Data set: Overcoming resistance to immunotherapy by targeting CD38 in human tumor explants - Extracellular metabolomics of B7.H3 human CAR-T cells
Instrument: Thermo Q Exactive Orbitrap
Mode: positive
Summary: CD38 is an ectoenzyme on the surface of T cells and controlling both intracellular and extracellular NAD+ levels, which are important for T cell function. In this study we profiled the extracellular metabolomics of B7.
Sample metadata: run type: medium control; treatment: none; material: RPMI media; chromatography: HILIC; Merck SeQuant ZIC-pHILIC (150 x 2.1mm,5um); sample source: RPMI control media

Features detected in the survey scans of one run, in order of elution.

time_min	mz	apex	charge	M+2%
9.07	571.165	6.0e5	-	-
9.07	222.097	5.5e5	-	-
9.07	168.066	5.1e5	-	-
9.07	100.076	5.0e5	-	-
9.07	409.113	4.7e5	-	-
9.07	190.071	3.6e5	-	-
9.07	367.038	3.5e5	-	-
9.09	264.054	3.5e6	1	-
9.09	229.130	3.0e6	1	-
9.09	759.215	2.3e6	-	-
9.09	163.060	1.6e6	-	-
9.09	188.067	1.2e6	-	-
9.09	216.087	8.0e5	-	-
9.09	371.135	7.4e5	-	-
9.09	208.061	5.4e5	-	-
9.09	241.014	3.6e5	-	-
9.11	406.080	1.5e6	-	-
9.11	186.076	1.2e6	-	-
9.11	172.097	8.6e5	-	-
9.11	383.116	7.4e5	-	-
9.11	189.087	6.0e5	-	-
9.11	404.157	5.6e5	-	-
9.11	293.134	5.3e5	-	-
9.11	228.196	5.2e5	-	-
9.11	281.030	4.5e5	-	-
9.11	497.179	4.3e5	-	-
9.11	273.156	4.3e5	-	-
9.11	188.103	4.2e5	-	-
9.11	272.113	3.4e5	-	-
9.11	499.091	3.3e5	-	-
9.12	342.140	3.4e6	-	-
9.12	145.050	3.2e6	-	-
9.12	319.039	3.0e6	-	-
9.12	234.077	3.0e6	1	-
9.12	85.028	2.6e6	-	-
9.12	127.039	2.2e6	-	-
9.12	244.079	1.5e6	-	-
9.12	184.108	1.1e6	-	-
9.12	184.046	9.9e5	-	-
9.12	155.045	9.4e5	-	-
9.12	166.071	8.2e5	-	-
9.12	430.109	7.7e5	-	-
9.12	578.155	7.6e5	-	-
9.12	333.099	7.1e5	-	-
9.12	494.080	6.6e5	-	-
9.12	109.029	6.2e5	-	-
9.12	166.054	6.2e5	-	-
9.12	469.080	5.7e5	-	-
9.12	238.119	5.3e5	-	-
9.12	258.061	5.1e5	-	-
9.12	487.090	5.1e5	-	-
9.12	409.074	4.9e5	-	-
9.12	119.045	4.9e5	-	-
9.12	165.095	4.8e5	-	-
9.12	221.063	4.7e5	-	-
9.12	675.139	4.5e5	-	-
9.12	192.087	4.4e5	-	-
9.12	219.027	4.3e5	-	-
9.12	245.113	4.2e5	-	-
9.12	202.181	3.8e5	-	-
9.12	233.113	3.8e5	-	-
9.12	548.200	3.6e5	-	-
9.12	238.092	3.2e5	-	-
9.14	148.061	1.9e6	-	-
9.14	323.095	1.8e6	-	-
9.14	758.218	1.4e6	-	-
9.14	306.030	1.2e6	-	-
9.14	495.076	1.2e6	-	-
9.14	242.284	9.3e5	-	-
9.14	173.056	8.9e5	-	-
9.14	166.098	8.4e5	-	-
9.14	760.218	8.1e5	1	-
9.14	368.136	7.7e5	-	-
9.14	170.081	7.5e5	-	-
9.14	143.019	7.2e5	-	-
9.14	301.074	6.7e5	-	-
9.14	284.080	6.6e5	-	-
9.14	323.000	5.1e5	-	-
9.14	367.150	5.1e5	-	-
9.14	280.102	4.7e5	-	-
9.14	449.060	4.4e5	-	-
9.14	250.051	4.3e5	-	-
9.14	346.125	4.1e5	-	-
9.14	274.104	3.2e5	-	-
9.14	321.093	3.2e5	-	-
9.16	302.071	2.7e6	-	-
9.16	389.167	5.5e5	-	-
9.16	243.109	3.4e5	-	-
9.16	683.125	3.3e5	-	-
9.16	236.113	3.2e5	-	-
9.18	165.051	1.4e6	-	-
9.18	124.024	6.6e5	-	-
9.18	218.103	5.6e5	-	-
9.18	566.210	4.1e5	-	-
9.20	579.152	1.6e6	-	-
9.20	515.189	1.5e6	-	-
9.20	189.124	8.7e5	-	-
9.20	555.223	5.2e5	-	-
9.20	128.082	4.7e5	-	-
9.20	595.126	3.9e5	-	-
9.20	176.128	3.8e5	-	-
9.22	357.108	2.4e6	-	-
9.22	302.135	1.8e6	-	-
9.22	160.108	1.2e6	-	-
9.22	286.151	6.6e5	-	-
9.24	185.033	3.4e6	-	-
9.24	349.109	8.6e5	-	-
9.24	315.128	7.8e5	-	-
9.24	152.071	7.1e5	-	-
9.24	356.111	6.8e5	-	-
9.26	331.111	2.2e6	-	-
9.26	130.033	1.3e6	-	-
9.26	293.146	1.1e6	-	-
9.28	191.041	2.1e6	-	-
9.28	337.097	9.2e5	-	-
9.28	82.065	6.5e5	-	-
9.28	164.067	6.4e5	-	-
9.30	315.115	2.4e6	1	-
9.30	157.097	1.6e6	-	-
9.30	112.039	1.3e6	-	-
9.30	461.184	9.5e5	-	-
9.32	173.092	1.3e6	-	-
9.32	182.081	6.1e5	-	-
9.34	147.029	3.5e6	-	-
9.34	147.066	3.0e6	-	-
9.34	130.042	2.5e6	-	-
9.34	130.035	1.3e6	-	-
9.34	91.736	4.7e5	-	-
9.35	130.010	2.8e6	-	-
9.35	130.060	1.8e6	-	-
9.35	147.088	1.7e6	-	-
9.35	210.073	1.3e6	-	-
9.35	317.096	1.3e6	-	-
9.35	111.044	1.0e6	-	-
9.35	277.103	1.0e6	-	-
9.35	112.076	1.0e6	-	-
9.35	201.087	4.6e5	-	-
9.37	295.114	3.2e6	-	-
9.37	190.119	3.2e6	-	-
9.37	172.080	2.7e6	-	-
9.37	110.060	2.1e6	-	-
9.37	358.164	1.1e6	-	-
9.37	153.066	7.3e5	-	-
9.37	250.112	7.0e5	-	-
9.37	85.052	6.0e5	-	-
9.37	127.087	5.6e5	-	-
9.37	85.042	4.7e5	-	-
9.39	139.087	9.1e5	-	-
9.39	103.087	7.6e5	-	-
9.39	84.042	5.5e5	-	-
9.39	194.129	5.2e5	-	-
9.39	123.055	5.1e5	-	-
9.39	81.034	4.7e5	-	-
9.41	74.060	2.9e6	-	-
9.41	140.071	2.6e6	-	-
9.41	269.063	8.9e5	-	-
9.41	259.093	8.8e5	-	-
9.41	211.108	7.4e5	-	-
9.41	201.124	7.1e5	-	-
9.41	129.055	6.7e5	-	-
9.41	89.071	6.5e5	-	-
9.41	143.082	6.2e5	-	-
9.41	100.076	6.1e5	-	-
9.43	147.125	1.3e6	-	-
9.43	130.090	1.2e6	-	-
9.43	130.086	1.2e6	-	-
9.45	290.085	1.2e6	-	-
9.45	261.144	7.4e5	-	-
9.45	98.060	4.0e5	-	-
9.45	245.161	4.0e5	-	-
9.47	258.110	9.0e5	-	-
9.47	193.098	5.4e5	-	-
9.47	136.076	5.3e5	-	-
9.47	170.118	3.5e5	-	-
9.47	296.117	3.4e5	-	-
9.49	88.039	2.2e6	-	-
9.49	134.058	1.4e6	-	-
9.49	133.056	1.4e6	-	-
9.49	74.024	1.4e6	-	-
9.49	157.061	1.4e6	-	-
9.49	232.082	7.5e5	-	-
9.49	287.084	7.3e5	-	-
9.49	133.068	6.8e5	-	-
9.49	196.057	6.1e5	-	-
9.49	298.040	6.1e5	-	-
9.49	855.812	4.3e5	-	-
9.49	855.746	3.7e5	-	-
9.49	879.358	3.6e5	-	-
9.49	180.113	3.4e5	-	-
9.51	454.111	3.4e6	1	-
9.51	231.098	1.5e6	-	-
9.51	133.066	1.1e6	-	-
9.51	176.103	7.9e5	-	-
9.51	912.665	6.3e5	-	-
9.51	219.996	4.3e5	-	-
9.51	951.045	3.2e5	-	-
9.53	868.368	1.9e6	2	-
9.53	876.882	1.3e6	2	-
9.53	219.134	1.1e6	-	-
9.53	445.093	8.2e5	-	-
9.53	264.119	4.9e5	-	-
9.53	171.017	4.8e5	-	-
9.53	288.119	4.3e5	-	-
9.53	204.134	3.9e5	-	-
9.53	309.066	3.8e5	-	-
9.53	279.159	3.3e5	-	-
9.55	191.066	1.9e6	-	-
9.55	177.025	1.5e6	-	-
9.55	138.055	5.4e5	-	-
9.55	72.081	5.3e5	-	-
9.55	233.125	4.0e5	-	-
9.55	290.123	3.4e5	-	-
9.56	263.087	3.1e6	1	-
9.56	161.129	3.1e6	1	-
9.56	120.081	4.4e5	-	-
9.56	198.076	4.1e5	-	-
9.56	285.069	4.1e5	-	-
9.56	342.103	3.5e5	-	-
9.58	181.109	6.7e5	-	-
9.60	877.884	6.6e5	-	-
9.60	166.098	6.1e5	-	-
9.60	245.077	5.3e5	-	-
9.60	173.056	3.2e5	-	-
9.62	267.098	2.9e6	-	-
9.62	126.055	2.5e6	-	-
9.62	120.045	1.7e6	-	-
9.62	210.088	1.5e6	1	-
9.62	249.096	1.2e6	-	-
9.62	228.196	9.5e5	-	-
9.62	167.082	8.0e5	-	-
9.62	228.111	6.9e5	-	-
9.62	204.111	5.5e5	-	-
9.62	119.090	4.8e5	-	-
9.62	307.104	4.0e5	-	-
9.62	237.108	3.5e5	-	-
9.62	96.044	3.3e5	-	-
9.64	170.093	1.3e6	-	-
9.64	318.130	9.5e5	-	-
9.64	299.135	9.1e5	-	-
9.64	148.097	8.3e5	-	-
9.64	274.103	7.8e5	-	-
9.64	158.154	6.9e5	-	-
9.64	317.146	6.3e5	-	-
9.64	189.087	5.1e5	-	-
9.64	137.071	3.8e5	-	-
9.64	289.080	3.5e5	-	-
9.64	339.103	3.3e5	-	-
9.66	118.065	7.3e5	-	-
9.68	302.098	1.0e6	-	-
9.68	219.098	8.7e5	-	-
9.68	324.068	8.4e5	-	-
9.68	256.093	7.0e5	-	-
9.68	156.083	5.4e5	-	-
9.68	115.075	4.8e5	-	-
9.68	156.071	4.6e5	-	-
9.68	326.108	4.6e5	-	-
9.68	197.092	4.4e5	-	-
9.68	391.174	4.3e5	-	-
9.68	188.056	4.3e5	-	-
9.68	124.039	3.3e5	-	-
9.70	268.093	1.0e6	-	-
9.70	360.150	6.0e5	-	-
9.70	213.048	4.8e5	-	-
9.70	465.169	4.7e5	-	-
9.70	127.039	4.6e5	-	-
9.70	227.103	4.5e5	-	-
9.70	139.050	3.7e5	-	-
9.70	179.082	3.4e5	-	-
9.70	912.731	3.4e5	-	-
9.72	175.119	2.0e6	-	-
9.72	178.071	9.3e5	-	-
9.72	311.095	7.9e5	-	-
9.72	194.118	7.1e5	-	-
9.72	145.050	4.3e5	-	-
9.72	150.058	4.1e5	-	-
9.74	384.115	1.1e6	-	-
9.74	157.074	9.1e5	-	-
9.74	407.189	4.5e5	-	-
9.74	117.066	3.8e5	-	-
9.74	115.095	3.7e5	-	-
9.76	305.146	3.3e6	1	-
9.76	184.027	6.2e5	-	-
9.76	205.118	6.1e5	-	-
9.76	150.014	5.8e5	-	-
9.76	154.098	5.7e5	-	-
9.76	233.062	5.4e5	-	-
9.76	353.119	5.2e5	-	-
9.76	247.165	5.0e5	-	-
9.76	217.082	4.8e5	-	-
9.76	107.047	4.4e5	-	-
9.76	99.055	3.2e5	-	-
9.78	110.057	2.7e6	-	-
9.78	365.106	1.4e6	-	-
9.78	150.076	1.4e6	-	-
9.78	315.154	9.4e5	-	-
9.78	216.063	7.5e5	-	-
9.78	79.043	4.8e5	-	-
9.78	188.092	4.6e5	-	-
9.78	273.065	4.0e5	-	-
9.78	250.051	3.7e5	-	-
9.78	238.119	3.6e5	-	-
9.78	343.190	3.4e5	-	-
9.80	235.129	2.7e6	1	-
9.80	125.071	2.4e6	-	-
9.80	194.085	1.0e6	-	-
9.80	243.074	9.0e5	-	-
9.80	300.130	7.2e5	-	-
9.80	252.108	4.9e5	-	-
9.80	172.116	4.9e5	-	-
9.80	142.086	3.6e5	-	-
9.81	136.064	3.2e6	-	-
9.81	224.067	1.0e6	-	-
9.81	275.072	5.3e5	-	-
9.81	152.082	4.3e5	-	-
9.81	142.123	3.4e5	-	-
9.83	342.139	2.4e6	-	-
9.83	364.122	1.8e6	-	-
9.83	273.108	5.8e5	-	-
9.83	912.999	5.1e5	-	-
9.85	855.748	8.2e5	-	-
9.85	855.812	5.9e5	-	-
9.85	170.043	4.5e5	-	-
9.87	164.092	1.9e6	-	-
9.87	215.114	6.8e5	-	-
9.87	186.088	6.6e5	-	-
9.87	89.055	6.3e5	-	-
9.87	158.093	5.8e5	-	-
9.87	159.069	5.5e5	-	-
9.87	176.110	5.4e5	-	-
9.87	257.077	4.4e5	-	-
9.87	262.051	4.1e5	-	-
9.87	302.134	4.1e5	-	-
9.87	159.082	3.9e5	-	-
9.89	148.067	2.2e6	-	-
9.89	292.142	1.5e6	-	-
9.89	192.024	1.5e6	-	-
9.89	317.083	1.3e6	-	-
9.89	70.065	1.2e6	-	-
9.89	131.034	1.1e6	-	-
9.89	130.046	8.2e5	-	-
9.89	107.065	7.6e5	-	-
9.89	153.071	7.4e5	-	-
9.89	339.065	7.1e5	-	-
9.89	130.098	6.7e5	-	-
9.89	141.066	6.6e5	-	-
9.89	299.037	6.4e5	-	-
9.89	950.708	4.8e5	-	-
9.89	226.038	4.4e5	-	-
9.89	256.141	3.6e5	-	-
9.89	361.059	3.5e5	-	-
9.89	172.061	3.4e5	-	-
9.89	117.074	3.2e5	-	-
9.91	115.087	2.5e6	-	-
9.91	148.055	2.0e6	-	-
9.91	214.059	1.7e6	-	-
9.91	148.053	1.4e6	-	-
9.91	177.100	1.1e6	-	-
9.91	212.005	8.2e5	-	-
9.91	148.110	7.0e5	-	-
9.91	160.074	7.0e5	-	-
9.91	133.097	5.4e5	-	-
9.91	321.140	3.5e5	-	-
9.91	211.057	3.5e5	-	-
9.91	387.191	3.4e5	-	-
9.93	83.060	3.3e6	-	-
9.93	249.145	2.9e6	1	-
9.93	319.161	2.3e6	1	-
9.93	200.103	1.1e6	-	-
9.93	263.124	4.8e5	-	-
9.95	269.026	8.0e5	-	-
9.95	219.134	4.5e5	-	-
9.95	845.374	4.1e5	-	-
9.97	185.103	9.4e5	-	-
9.97	332.193	9.1e5	-	-
9.97	912.798	4.0e5	-	-
9.99	303.067	4.2e5	-	-
10.01	241.130	2.3e6	1	-
10.01	271.140	1.4e6	-	-
10.01	285.119	1.2e6	-	-
10.01	124.041	4.0e5	-	-
10.01	302.146	3.3e5	-	-
10.01	274.999	3.2e5	-	-
10.03	238.092	2.3e6	-	-
10.03	259.140	2.0e6	-	-
10.03	273.003	1.9e6	-	-
10.03	178.009	1.3e6	-	-
10.03	218.114	6.9e5	-	-
10.03	230.114	6.4e5	-	-
10.03	311.034	4.8e5	-	-
10.03	280.102	3.6e5	-	-
10.04	202.071	1.3e6	-	-
10.04	356.155	8.2e5	1	-
10.04	289.052	6.3e5	-	-
10.04	279.119	5.1e5	-	-
10.04	855.623	4.6e5	-	-
10.06	342.140	2.0e6	-	-
10.06	74.024	1.9e6	-	-
10.06	177.062	1.9e6	-	-
10.06	364.122	1.3e6	-	-
10.06	215.018	1.2e6	-	-
